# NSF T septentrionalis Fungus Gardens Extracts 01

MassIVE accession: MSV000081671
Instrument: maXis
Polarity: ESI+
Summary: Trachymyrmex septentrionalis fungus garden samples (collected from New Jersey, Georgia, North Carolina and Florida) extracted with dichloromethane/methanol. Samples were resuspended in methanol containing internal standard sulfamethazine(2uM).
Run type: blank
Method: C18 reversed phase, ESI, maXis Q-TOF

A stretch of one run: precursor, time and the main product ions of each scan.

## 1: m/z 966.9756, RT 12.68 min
404.926  15; 721.251  13; 749.918  11; 796.053  13; 811.508  12; 813.693  13; 922.008  100; 942.502  11; 949.964  14; 950.467  19

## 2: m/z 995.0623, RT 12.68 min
365.150  10; 373.424  8; 448.402  9; 448.800  9; 486.375  8; 627.872  7; 789.998  8; 811.424  7; 922.006  100; 923.014  16

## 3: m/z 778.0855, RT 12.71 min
380.942  8; 460.927  9; 478.821  8; 561.974  7; 601.290  11; 693.991  100; 694.091  8; 694.996  15; 695.996  7; 736.064  8

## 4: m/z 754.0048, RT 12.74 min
306.036  3; 538.046  3; 562.041  3; 579.937  4; 580.140  4; 675.973  7; 711.955  100; 712.958  16; 713.959  36; 714.966  5

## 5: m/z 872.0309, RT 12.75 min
317.006  14; 486.875  11; 522.728  12; 582.904  15; 607.989  15; 620.412  14; 708.310  12; 708.358  11; 829.979  100; 830.978  20

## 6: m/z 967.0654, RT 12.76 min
498.940  16; 675.376  15; 677.964  15; 705.813  14; 790.000  17; 803.704  20; 804.912  15; 907.964  16; 922.003  100; 923.016  30

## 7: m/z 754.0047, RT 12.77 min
257.027  4; 418.761  4; 453.951  6; 477.910  4; 498.842  6; 579.930  4; 711.959  100; 712.958  14; 713.956  63; 714.950  5

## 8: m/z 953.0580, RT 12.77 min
364.408  24; 451.485  29; 480.908  21; 484.956  19; 643.748  18; 717.821  18; 846.058  17; 901.997  39; 922.025  100; 923.022  35

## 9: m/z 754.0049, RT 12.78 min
362.002  5; 491.199  4; 521.282  5; 559.940  6; 628.712  4; 641.853  4; 711.958  100; 712.962  21; 713.955  45; 714.980  5

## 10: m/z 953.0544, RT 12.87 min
341.986  12; 344.962  16; 424.474  14; 426.442  12; 433.476  13; 479.902  14; 579.174  14; 902.005  14; 922.019  100; 923.020  17

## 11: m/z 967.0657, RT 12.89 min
321.924  9; 519.003  12; 580.660  8; 724.978  9; 790.152  11; 814.678  7; 885.868  8; 922.005  100; 923.021  38; 950.953  9

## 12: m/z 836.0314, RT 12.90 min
263.971  22; 355.074  16; 412.943  15; 569.846  17; 683.866  13; 724.936  15; 800.958  14; 807.995  100; 808.994  25; 836.027  68

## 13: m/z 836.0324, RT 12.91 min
466.039  7; 501.731  8; 524.491  7; 569.884  6; 651.914  9; 744.904  6; 749.046  7; 808.001  100; 809.000  25; 836.025  53

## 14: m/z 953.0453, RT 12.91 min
386.975  9; 434.390  11; 451.498  8; 482.476  9; 654.733  12; 677.974  8; 787.551  7; 902.053  8; 922.017  100; 922.997  20

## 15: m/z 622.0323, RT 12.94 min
212.915  16; 289.945  11; 357.908  11; 362.828  11; 414.875  11; 475.992  16; 477.975  10; 537.120  10; 541.024  15; 622.032  100

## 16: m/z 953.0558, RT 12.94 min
424.469  11; 480.488  12; 507.998  12; 603.748  14; 662.062  10; 736.596  11; 746.103  10; 901.989  11; 922.010  100; 923.001  27

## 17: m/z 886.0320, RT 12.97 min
535.902  8; 590.935  14; 660.888  8; 665.329  8; 698.755  8; 787.913  11; 843.978  100; 844.991  25; 845.978  9; 849.325  9

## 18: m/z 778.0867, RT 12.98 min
249.034  9; 310.780  6; 378.969  11; 604.816  7; 693.988  100; 694.998  25; 695.941  7; 695.993  7; 731.935  7; 736.011  7

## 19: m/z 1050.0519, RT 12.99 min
473.887  19; 922.008  100; 922.065  30; 922.675  17; 929.654  17; 995.916  17; 1005.958  40; 1011.911  35; 1029.920  23; 1047.931  19

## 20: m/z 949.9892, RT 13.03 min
381.001  18; 460.533  26; 615.843  15; 921.908  20; 922.020  100; 923.024  25; 940.981  54; 941.487  21; 944.987  24; 945.995  37

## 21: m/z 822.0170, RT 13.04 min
239.208  15; 276.977  16; 282.889  15; 536.041  13; 598.788  12; 623.729  13; 693.945  31; 705.035  15; 783.946  12; 822.011  100

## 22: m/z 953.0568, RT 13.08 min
181.083  13; 367.977  14; 473.105  11; 480.478  11; 631.588  10; 691.968  12; 902.005  13; 922.014  100; 923.022  33; 940.987  17

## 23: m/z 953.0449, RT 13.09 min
414.963  13; 424.478  16; 440.094  17; 452.997  14; 498.588  12; 655.451  19; 901.993  24; 922.017  100; 922.116  13; 923.009  23

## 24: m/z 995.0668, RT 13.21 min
325.096  6; 527.684  7; 594.830  5; 650.959  6; 747.912  5; 765.774  8; 809.006  5; 902.693  6; 922.010  100; 923.020  16

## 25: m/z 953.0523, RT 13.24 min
367.366  14; 480.489  18; 498.995  15; 527.842  14; 600.814  13; 688.827  13; 743.911  14; 902.004  28; 922.016  100; 923.024  38

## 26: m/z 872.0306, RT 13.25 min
249.003  11; 369.975  12; 450.907  9; 504.740  9; 556.902  8; 636.751  8; 691.633  9; 829.976  100; 831.011  18; 872.036  17

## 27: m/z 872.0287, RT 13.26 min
527.900  14; 553.889  9; 598.702  16; 621.915  11; 650.872  10; 668.714  11; 747.667  9; 748.648  10; 829.985  100; 831.989  18

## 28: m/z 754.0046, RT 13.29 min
329.998  4; 472.913  4; 517.925  3; 579.940  4; 634.224  4; 711.957  100; 712.042  4; 712.960  21; 713.960  19; 715.963  3

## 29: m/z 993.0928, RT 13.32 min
364.402  10; 418.896  17; 493.561  13; 623.903  12; 699.781  11; 769.692  11; 814.623  9; 893.153  9; 922.007  100; 923.008  44

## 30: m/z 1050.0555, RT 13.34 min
616.784  23; 703.703  17; 811.103  16; 922.012  100; 923.018  22; 1011.891  17; 1012.925  22; 1029.928  18; 1031.930  16; 1047.911  41

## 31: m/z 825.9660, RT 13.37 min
358.891  1; 480.678  1; 501.804  1; 528.967  2; 581.933  2; 643.793  2; 693.957  3; 809.222  1; 822.010  3; 825.964  100

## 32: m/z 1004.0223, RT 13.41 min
383.367  13; 529.773  11; 542.020  13; 661.220  11; 684.918  15; 922.008  28; 923.026  12; 943.982  100; 944.996  41; 946.010  14

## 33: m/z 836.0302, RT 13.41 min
256.939  10; 417.178  10; 505.942  10; 564.791  10; 618.721  9; 807.938  9; 808.003  100; 809.005  23; 810.037  12; 836.033  59

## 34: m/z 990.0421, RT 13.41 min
338.866  24; 524.480  13; 618.535  16; 669.081  11; 694.170  12; 694.876  12; 789.973  11; 900.698  11; 921.908  17; 922.000  100

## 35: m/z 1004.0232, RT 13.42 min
239.121  9; 440.432  7; 472.825  7; 521.993  10; 619.984  8; 922.001  13; 943.989  100; 944.200  7; 944.997  16; 959.950  9

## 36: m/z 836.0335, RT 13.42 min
268.977  11; 485.945  14; 670.542  12; 675.979  10; 715.649  12; 808.010  100; 808.109  14; 810.008  22; 828.795  10; 836.038  64

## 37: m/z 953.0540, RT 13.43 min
395.427  21; 442.481  20; 442.512  22; 473.086  21; 480.477  26; 498.483  18; 499.490  24; 839.928  21; 922.024  100; 923.014  21

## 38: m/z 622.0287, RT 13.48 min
366.855  11; 416.005  11; 438.752  9; 460.870  8; 467.971  11; 476.002  8; 539.999  15; 540.051  9; 558.017  9; 622.034  100

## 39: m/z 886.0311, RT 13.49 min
261.102  10; 284.986  10; 379.376  22; 640.657  11; 643.283  9; 676.989  12; 677.703  9; 826.960  13; 843.976  100; 845.014  19

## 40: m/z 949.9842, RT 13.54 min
382.941  15; 397.981  16; 451.048  18; 705.710  24; 798.631  15; 922.016  100; 940.991  26; 944.997  26; 945.989  34; 946.996  21

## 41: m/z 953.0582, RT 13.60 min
191.145  15; 322.879  17; 458.431  17; 636.886  19; 648.976  16; 762.815  18; 901.998  19; 902.989  16; 922.014  100; 922.994  32

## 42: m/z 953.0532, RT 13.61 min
314.980  11; 386.471  11; 424.475  18; 507.999  16; 574.869  11; 639.908  11; 762.115  13; 902.014  14; 922.015  100; 923.002  12

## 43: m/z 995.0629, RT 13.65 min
173.052  16; 371.262  12; 464.912  11; 697.668  15; 723.660  10; 787.243  13; 922.001  100; 922.092  16; 923.013  32; 923.992  20

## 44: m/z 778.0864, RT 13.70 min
243.072  10; 246.875  13; 278.961  9; 413.275  13; 484.981  16; 515.208  9; 580.748  12; 618.739  17; 693.993  100; 694.993  28

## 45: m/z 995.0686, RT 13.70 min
395.029  7; 480.477  8; 821.864  8; 832.878  9; 877.664  6; 895.621  7; 922.009  100; 922.145  7; 922.988  15; 924.008  13

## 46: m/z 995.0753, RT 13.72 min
399.423  7; 516.699  7; 530.993  11; 563.141  10; 616.884  6; 620.888  8; 662.885  8; 829.979  7; 922.016  100; 923.022  39

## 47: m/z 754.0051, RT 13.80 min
272.939  3; 393.016  4; 494.888  4; 559.922  3; 561.470  5; 563.972  4; 711.954  100; 712.966  19; 713.953  28; 714.022  7

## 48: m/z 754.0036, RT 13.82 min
340.963  4; 500.913  5; 521.869  5; 559.924  7; 561.928  5; 579.941  6; 711.959  100; 712.968  24; 713.956  36; 714.953  4

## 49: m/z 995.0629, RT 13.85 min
388.999  10; 582.905  9; 588.876  10; 620.691  7; 623.003  7; 638.770  7; 673.230  7; 742.832  7; 922.017  100; 923.006  20

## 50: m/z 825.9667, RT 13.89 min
238.804  1; 583.933  2; 628.748  2; 642.784  2; 658.438  2; 693.159  2; 693.944  7; 790.008  2; 822.010  4; 825.967  100

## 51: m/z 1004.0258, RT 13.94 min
425.412  14; 435.530  19; 447.739  14; 467.920  14; 641.232  18; 922.000  28; 922.034  22; 922.992  17; 943.992  100; 944.984  35

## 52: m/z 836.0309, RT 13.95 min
464.838  7; 490.919  10; 493.705  7; 553.892  9; 644.832  7; 662.865  6; 807.999  100; 808.072  6; 810.055  11; 836.032  47

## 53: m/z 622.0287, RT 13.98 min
334.879  9; 351.966  11; 393.965  10; 413.251  11; 475.285  13; 484.133  9; 499.025  8; 506.925  18; 573.140  10; 622.033  100

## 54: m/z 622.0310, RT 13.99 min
230.030  7; 248.918  4; 326.961  5; 410.918  7; 484.957  6; 486.024  7; 540.009  14; 558.022  7; 582.886  6; 622.026  100

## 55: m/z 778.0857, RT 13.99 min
263.001  7; 425.017  8; 449.966  8; 578.887  8; 603.788  8; 624.728  7; 693.996  100; 694.092  10; 695.003  28; 733.945  11

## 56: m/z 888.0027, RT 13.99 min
337.969  16; 534.944  10; 535.764  15; 565.881  12; 625.959  11; 676.007  10; 680.826  12; 688.726  9; 843.981  100; 844.978  17

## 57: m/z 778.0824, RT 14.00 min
338.829  11; 361.058  9; 425.903  9; 468.964  9; 486.895  8; 581.220  8; 634.828  7; 693.989  100; 694.991  25; 733.942  7

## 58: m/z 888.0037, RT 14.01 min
244.088  13; 300.947  17; 353.878  12; 360.894  14; 367.283  16; 593.087  13; 646.918  13; 657.765  16; 843.983  100; 844.993  20

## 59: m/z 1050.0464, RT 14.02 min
366.430  16; 495.596  20; 615.056  19; 881.979  15; 922.009  100; 923.027  47; 947.690  19; 1011.885  21; 1029.923  17; 1047.922  18

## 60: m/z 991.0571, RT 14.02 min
233.118  12; 294.061  14; 480.478  11; 488.981  12; 533.510  22; 585.926  11; 610.594  13; 766.789  12; 921.323  12; 922.010  100
